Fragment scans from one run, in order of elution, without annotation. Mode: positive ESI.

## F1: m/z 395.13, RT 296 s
1. [157.1013:20]
2. [159.0808:19]
3. [171.1171:20]
4. [173.0964:20]
5. [187.1120:19]
6. [199.1127:20]
7. [201.0905:21]
8. [211.1121:24]
9. [215.1070:21]
10. [225.1282:25]
11. [227.1074:19]
12. [229.1223:24]
13. [239.1072:20]
14. [243.1014:27]
15. [243.1379:23]
16. [257.1174:27]
17. [271.0969:21]
18. [271.1330:33]
19. [285.1129:23]
20. [285.1485:27]
21. [289.1077:23]
22. [289.1440:25]
23. [299.1278:22]
24. [303.1234:26]
25. [313.1434:32]
26. [317.1026:26]
27. [317.1397:28]
28. [331.1183:32]
29. [331.1547:51]
30. [341.1398:22]
31. [349.1288:32]
32. [349.1660:21]
33. [359.1497:43]
34. [377.1227:37]
35. [377.1630:53]
36. [395.1324:100]

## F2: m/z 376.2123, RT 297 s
1. [85.0648:1]
2. [93.0700:1]
3. [97.1012:1]
4. [107.0856:3]
5. [109.0651:1]
6. [125.0963:2]
7. [127.0754:1]
8. [135.0806:1]
9. [153.0913:2]
10. [188.1065:1]
11. [206.1179:19]
12. [295.1174:1]
13. [298.1799:1]
14. [312.1276:1]
15. [313.1268:1]
16. [314.2107:1]
17. [316.1916:1]
18. [330.1348:1]
19. [332.2222:6]
20. [340.1909:1]
21. [341.1210:1]
22. [358.1295:1]
23. [358.2031:10]
24. [359.1344:1]
25. [376.2113:100]

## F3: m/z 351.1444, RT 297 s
1. [157.1019:27]
2. [159.1172:23]
3. [161.0962:22]
4. [171.1172:31]
5. [173.0965:22]
6. [183.1175:21]
7. [185.0968:23]
8. [187.1122:24]
9. [199.1119:35]
10. [201.1275:26]
11. [203.1065:28]
12. [213.0916:22]
13. [213.1279:27]
14. [217.1225:29]
15. [227.1070:40]
16. [229.1223:32]
17. [231.1012:27]
18. [241.1230:41]
19. [243.1382:23]
20. [245.1172:38]
21. [259.1326:46]
22. [259.1684:23]
23. [269.1179:36]
24. [269.1518:24]
25. [273.1127:40]
26. [287.1280:65]
27. [287.1641:40]
28. [291.1252:27]
29. [305.1392:48]
30. [305.1751:24]
31. [315.1227:42]
32. [315.1597:34]
33. [319.1277:35]
34. [333.1349:64]
35. [333.1721:37]
36. [351.1458:100]

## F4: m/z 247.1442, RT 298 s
1. [131.0857:1]
2. [146.0966:2]
3. [148.0759:1]
4. [148.1122:3]
5. [157.1019:1]
6. [159.1170:3]
7. [160.0759:2]
8. [160.1125:2]
9. [173.0834:2]
10. [174.0917:15]
11. [174.1280:12]
12. [176.1074:5]
13. [176.1434:2]
14. [184.1122:3]
15. [187.1128:2]
16. [188.1069:3]
17. [200.0949:4]
18. [201.0774:2]
19. [202.1229:100]
20. [204.1385:2]
21. [212.1074:9]
22. [214.1105:2]
23. [218.1055:3]
24. [219.1514:1]
25. [229.1356:4]
26. [230.1180:30]
27. [247.1445:65]

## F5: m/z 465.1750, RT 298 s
1. [95.0494:35]
2. [107.0858:34]
3. [109.0648:44]
4. [135.0809:28]
5. [157.1021:29]
6. [163.0756:38]
7. [173.0964:31]
8. [185.0968:37]
9. [215.1081:37]
10. [225.0913:30]
11. [227.1080:33]
12. [237.1278:31]
13. [239.1073:31]
14. [253.1232:39]
15. [269.1176:32]
16. [279.1380:28]
17. [281.1180:34]
18. [283.1339:35]
19. [295.1321:47]
20. [313.1441:31]
21. [323.1283:32]
22. [337.1439:29]
23. [341.1393:40]
24. [355.1585:46]
25. [359.1501:41]
26. [369.1354:40]
27. [373.1677:35]
28. [383.1513:47]
29. [387.1448:35]
30. [401.1642:53]
31. [405.1559:28]
32. [419.1718:31]
33. [429.1507:27]
34. [433.1562:42]
35. [447.1670:100]
36. [447.3451:47]

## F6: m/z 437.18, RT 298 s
1. [173.0966:48]
2. [197.0966:43]
3. [199.1124:43]
4. [209.1328:46]
5. [211.1122:43]
6. [215.1078:48]
7. [225.0924:47]
8. [227.1069:49]
9. [229.1217:44]
10. [239.1078:52]
11. [241.1231:54]
12. [253.1228:53]
13. [267.1031:61]
14. [267.1365:47]
15. [271.1333:46]
16. [281.1172:46]
17. [283.1328:45]
18. [285.1123:53]
19. [295.1322:61]
20. [309.1489:44]
21. [313.1436:81]
22. [327.1265:55]
23. [327.1573:57]
24. [331.1176:48]
25. [341.1397:60]
26. [355.1552:79]
27. [359.1123:58]
28. [373.1256:86]
29. [373.1691:96]
30. [383.1495:44]
31. [391.1363:59]
32. [401.1227:44]
33. [401.1653:90]
34. [405.1692:53]
35. [419.1344:100]
36. [419.1838:85]

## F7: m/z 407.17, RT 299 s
1. [173.0964:16]
2. [183.1169:15]
3. [197.0958:16]
4. [199.1118:19]
5. [201.0909:15]
6. [211.1124:18]
7. [213.1274:15]
8. [225.1280:16]
9. [237.1279:17]
10. [239.1431:15]
11. [241.1219:24]
12. [255.1015:17]
13. [255.1380:23]
14. [269.1179:22]
15. [279.1374:15]
16. [283.0972:15]
17. [283.1329:25]
18. [297.1124:16]
19. [297.1484:28]
20. [301.1073:15]
21. [301.1438:19]
22. [311.1280:15]
23. [315.1232:19]
24. [315.1599:16]
25. [325.1440:24]
26. [329.1404:20]
27. [343.1177:23]
28. [343.1556:42]
29. [347.1504:16]
30. [361.1273:24]
31. [361.1669:27]
32. [371.1494:24]
33. [375.1544:19]
34. [389.1152:26]
35. [389.1652:43]
36. [407.1745:100]

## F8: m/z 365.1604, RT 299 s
1. [145.1013:27]
2. [157.1013:28]
3. [171.1170:33]
4. [173.0961:34]
5. [185.0962:31]
6. [187.1119:26]
7. [189.0909:25]
8. [199.1119:23]
9. [201.0908:25]
10. [213.0919:31]
11. [213.1276:33]
12. [215.1073:28]
13. [217.0862:25]
14. [227.1067:34]
15. [229.1224:29]
16. [231.1009:23]
17. [241.1227:45]
18. [245.1171:27]
19. [255.1383:49]
20. [259.0953:25]
21. [259.1321:35]
22. [269.1177:27]
23. [273.1136:29]
24. [273.1472:35]
25. [283.1328:41]
26. [287.1284:38]
27. [301.1078:35]
28. [301.1436:72]
29. [305.1406:32]
30. [311.1273:24]
31. [319.1179:32]
32. [319.1550:47]
33. [329.1389:55]
34. [347.1128:37]
35. [347.1514:76]
36. [365.1643:100]

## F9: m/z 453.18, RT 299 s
1. [109.0651:36]
2. [135.0806:34]
3. [159.0808:32]
4. [173.0964:35]
5. [213.0924:40]
6. [225.0932:41]
7. [227.1071:35]
8. [241.1224:33]
9. [255.1013:32]
10. [255.1383:31]
11. [265.1222:36]
12. [269.1174:45]
13. [283.0966:33]
14. [283.1323:43]
15. [285.1127:34]
16. [287.1276:33]
17. [297.1119:33]
18. [297.1480:32]
19. [301.1428:31]
20. [311.1277:48]
21. [315.1233:45]
22. [325.1438:40]
23. [329.1396:44]
24. [339.1227:32]
25. [343.1565:39]
26. [347.1515:31]
27. [357.1322:44]
28. [371.1504:66]
29. [375.1469:37]
30. [389.1614:84]
31. [399.1403:42]
32. [417.1553:59]
33. [421.1596:31]
34. [435.1698:74]
35. [447.3477:47]
36. [453.1855:100]

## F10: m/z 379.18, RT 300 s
1. [157.1014:31]
2. [171.1165:30]
3. [173.0962:33]
4. [199.1116:29]
5. [201.0911:30]
6. [213.0914:36]
7. [213.1272:28]
8. [215.1069:30]
9. [227.1076:45]
10. [227.1432:30]
11. [229.1224:37]
12. [241.1225:48]
13. [243.1383:35]
14. [245.1169:31]
15. [255.1016:43]
16. [255.1381:36]
17. [259.1329:33]
18. [269.1175:42]
19. [269.1512:36]
20. [273.1129:38]
21. [273.1449:30]
22. [287.1280:52]
23. [297.1122:34]
24. [297.1485:37]
25. [301.1075:42]
26. [301.1446:36]
27. [315.1229:71]
28. [315.1590:68]
29. [319.1173:28]
30. [333.1343:60]
31. [333.1713:33]
32. [343.1183:44]
33. [343.1556:50]
34. [361.1289:81]
35. [361.1689:70]
36. [379.1825:100]

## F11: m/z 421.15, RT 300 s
1. [157.1017:10]
2. [159.0808:9]
3. [173.0971:10]
4. [195.1172:8]
5. [211.1118:10]
6. [215.1069:9]
7. [223.1117:9]
8. [227.1070:9]
9. [237.1277:8]
10. [241.1227:12]
11. [243.1020:9]
12. [251.1087:9]
13. [253.1236:10]
14. [255.1010:11]
15. [267.1380:8]
16. [269.1183:12]
17. [269.1537:9]
18. [271.1335:8]
19. [283.1336:12]
20. [297.1117:9]
21. [297.1479:9]
22. [311.1276:15]
23. [315.1243:10]
24. [329.1394:11]
25. [339.1230:10]
26. [339.1602:14]
27. [343.1198:13]
28. [357.1312:17]
29. [357.1753:13]
30. [375.1414:14]
31. [385.1221:11]
32. [385.1714:13]
33. [389.1246:10]
34. [403.1405:19]
35. [403.1870:23]
36. [421.1494:100]

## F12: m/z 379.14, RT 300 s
1. [157.1016:13]
2. [171.1174:13]
3. [183.1169:14]
4. [185.0964:14]
5. [197.0967:13]
6. [199.1113:18]
7. [201.0908:13]
8. [211.1124:13]
9. [213.0916:16]
10. [213.1278:14]
11. [215.1074:15]
12. [227.1074:18]
13. [229.1224:14]
14. [241.1228:23]
15. [243.1381:14]
16. [245.1172:14]
17. [255.1016:16]
18. [255.1382:18]
19. [269.1193:16]
20. [269.1522:16]
21. [271.1331:17]
22. [273.1129:22]
23. [287.1284:23]
24. [297.1122:13]
25. [297.1483:21]
26. [301.1075:18]
27. [301.1440:14]
28. [315.1227:28]
29. [315.1592:30]
30. [333.1336:31]
31. [343.1187:17]
32. [343.1557:23]
33. [347.1159:13]
34. [361.1300:35]
35. [361.1674:28]
36. [379.1387:100]

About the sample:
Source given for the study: environmental samples
Instrument: Q Exactive
Preparation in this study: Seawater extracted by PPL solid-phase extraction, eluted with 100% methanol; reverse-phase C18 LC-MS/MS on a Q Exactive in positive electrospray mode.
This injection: material: seawater dissolved organic matter; latitude and longitude as deposited: 34.85 N, 121.48 W; method: C18 reverse phase, positive ESI, Q Exactive; extract: PPL solid-phase extraction, methanol elution
Title: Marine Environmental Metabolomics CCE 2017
